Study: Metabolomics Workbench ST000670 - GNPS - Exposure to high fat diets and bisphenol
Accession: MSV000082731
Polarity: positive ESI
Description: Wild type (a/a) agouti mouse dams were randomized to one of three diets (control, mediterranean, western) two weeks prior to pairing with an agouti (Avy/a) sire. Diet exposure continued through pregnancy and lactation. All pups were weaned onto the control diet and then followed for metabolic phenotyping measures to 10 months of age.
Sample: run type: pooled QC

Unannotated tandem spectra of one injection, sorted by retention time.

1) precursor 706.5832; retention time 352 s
mz,intensity
706.584,100
184.073,29
627.534,21
185.076,11
186.077,10
341.305,2
187.081,1
688.564,1

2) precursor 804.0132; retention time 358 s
mz,intensity
783.574,100
184.073,70
745.477,26
621.485,23
782.568,14
784.580,9
185.077,9
599.506,5

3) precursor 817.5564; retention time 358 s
mz,intensity
808.576,100
184.073,33
806.565,15
817.550,9
185.076,8
807.574,5
219.174,3

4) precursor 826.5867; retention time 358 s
mz,intensity
826.593,100
808.578,25
184.073,21
806.569,15
768.550,8
817.547,8
807.576,3
769.477,3
804.550,2
219.175,2
645.486,1
524.375,1
627.536,1
782.564,1
628.549,1
805.540,1
502.334,1
818.572,1
646.488,1
526.328,1

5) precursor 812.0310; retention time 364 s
mz,intensity
776.577,100
627.535,80
184.073,33
629.513,22
753.496,15
623.502,8
341.303,7
502.330,7
777.035,5
185.075,5
804.550,4
526.329,4
805.553,4
751.572,4
806.561,3
753.554,3
752.565,3

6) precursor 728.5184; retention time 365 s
mz,intensity
728.521,100
706.538,72
184.073,22
669.447,13
545.455,7
523.472,4
146.981,3

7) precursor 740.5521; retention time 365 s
mz,intensity
740.553,100
599.504,58
728.517,25
184.073,17
669.450,4
706.538,3
545.456,3

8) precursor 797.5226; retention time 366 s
mz,intensity
756.555,100
184.073,57

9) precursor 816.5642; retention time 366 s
mz,intensity
816.556,100
797.583,16
804.551,15
633.485,13
757.477,13
756.555,9
184.073,5
758.563,4
805.560,4
769.479,3
745.481,3
645.490,2
621.488,2
797.526,2
627.535,2
807.577,2
611.502,1
146.981,1
806.580,1
754.532,1
185.076,1
808.570,1
778.535,1
813.968,1
766.539,1
599.502,1
325.275,1
646.493,1

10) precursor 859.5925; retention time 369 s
mz,intensity
859.597,100
794.568,41
184.073,20
185.076,4
186.077,2

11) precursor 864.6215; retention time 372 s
mz,intensity
806.569,100
832.584,30
184.073,24
864.622,17

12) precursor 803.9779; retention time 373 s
mz,intensity
783.573,100
184.073,94
782.570,83
621.485,81
705.590,78
745.475,77
784.576,40
758.570,11
185.076,8
599.503,7
146.981,4
801.961,3

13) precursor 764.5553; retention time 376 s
mz,intensity
623.503,100
579.534,26
718.593,14
184.073,6

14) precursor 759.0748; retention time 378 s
mz,intensity
184.073,100
185.075,17
125.000,11
184.960,6
757.143,5
756.141,5
86.097,5
496.339,3

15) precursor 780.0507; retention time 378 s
mz,intensity
761.577,100
184.073,39
759.572,13
185.076,12
760.576,9
758.566,9
186.077,8
721.477,5
597.484,4

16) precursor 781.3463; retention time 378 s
mz,intensity
184.072,100
761.578,99
758.567,66
759.572,47
722.480,39
721.475,32
760.573,30
597.485,29
598.487,28
576.509,7
575.498,7
146.981,7
745.473,6
621.484,6
185.076,5

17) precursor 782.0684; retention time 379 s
mz,intensity
184.073,100
780.064,15
184.960,6
124.999,6
496.338,5
185.065,4
185.166,3
184.850,3

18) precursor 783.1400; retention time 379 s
mz,intensity
184.073,100
185.075,18
781.063,7
125.000,6
184.960,4

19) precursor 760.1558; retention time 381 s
mz,intensity
184.073,100
185.076,31
186.078,8
125.000,5
758.136,4

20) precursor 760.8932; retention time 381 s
mz,intensity
184.074,100
185.077,41
186.078,18
758.142,7
125.000,4

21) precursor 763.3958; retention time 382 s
mz,intensity
760.576,100
184.073,86
185.076,34
186.078,22
124.999,3

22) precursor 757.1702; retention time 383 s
mz,intensity
720.554,100
184.073,68
185.076,3

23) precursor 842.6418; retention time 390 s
mz,intensity
784.587,100
842.631,46
790.575,21
184.073,20

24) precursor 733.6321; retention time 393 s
mz,intensity
184.073,100
731.605,65
185.076,16
186.077,6

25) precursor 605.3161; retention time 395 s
mz,intensity
605.314,100
575.304,41
117.009,11
347.173,2
338.271,1

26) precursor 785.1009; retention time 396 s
mz,intensity
184.073,100
185.076,17
748.528,7
783.070,6
385.276,5
124.999,4

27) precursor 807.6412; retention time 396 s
mz,intensity
807.631,100
184.073,35
792.590,14
784.584,2

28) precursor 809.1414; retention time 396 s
mz,intensity
184.073,100
185.076,14
806.995,6
807.631,5
124.999,4

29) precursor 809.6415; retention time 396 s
mz,intensity
184.073,100
185.076,28
806.997,14
125.000,5
184.960,4

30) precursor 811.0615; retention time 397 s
mz,intensity
184.074,100
185.077,12
186.078,3

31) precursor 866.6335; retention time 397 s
mz,intensity
808.587,100
830.569,80
866.637,19
771.495,17
647.502,17
184.073,15
772.586,3

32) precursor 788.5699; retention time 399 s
mz,intensity
766.570,100
625.517,64
184.073,59
729.482,9
185.076,7
186.077,5
605.490,3

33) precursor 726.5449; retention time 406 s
mz,intensity
724.526,100
726.535,86
361.275,46
585.522,32
364.261,26
583.508,17
362.277,10
363.279,7
366.266,4
365.266,4
484.279,4
266.284,4

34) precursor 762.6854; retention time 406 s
mz,intensity
184.073,100
185.076,43
186.077,23
760.148,10
744.589,4
124.999,4

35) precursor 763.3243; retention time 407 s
mz,intensity
184.073,100
185.076,36
186.077,23
761.148,4

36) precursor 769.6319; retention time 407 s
mz,intensity
184.073,100
761.588,99
760.584,98
763.594,57
762.591,17
185.076,15
628.537,7
186.078,5

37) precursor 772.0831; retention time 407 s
mz,intensity
184.073,100
761.587,70
760.584,64
769.591,57
762.590,9
723.492,5
724.497,4
185.076,4
600.507,3
599.500,3

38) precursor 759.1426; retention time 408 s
mz,intensity
184.073,100
185.076,8
445.366,4

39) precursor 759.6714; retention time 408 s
mz,intensity
184.073,100
185.076,6

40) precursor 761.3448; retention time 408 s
mz,intensity
184.073,100
185.075,26
759.151,15
125.000,7
184.960,6
759.574,3
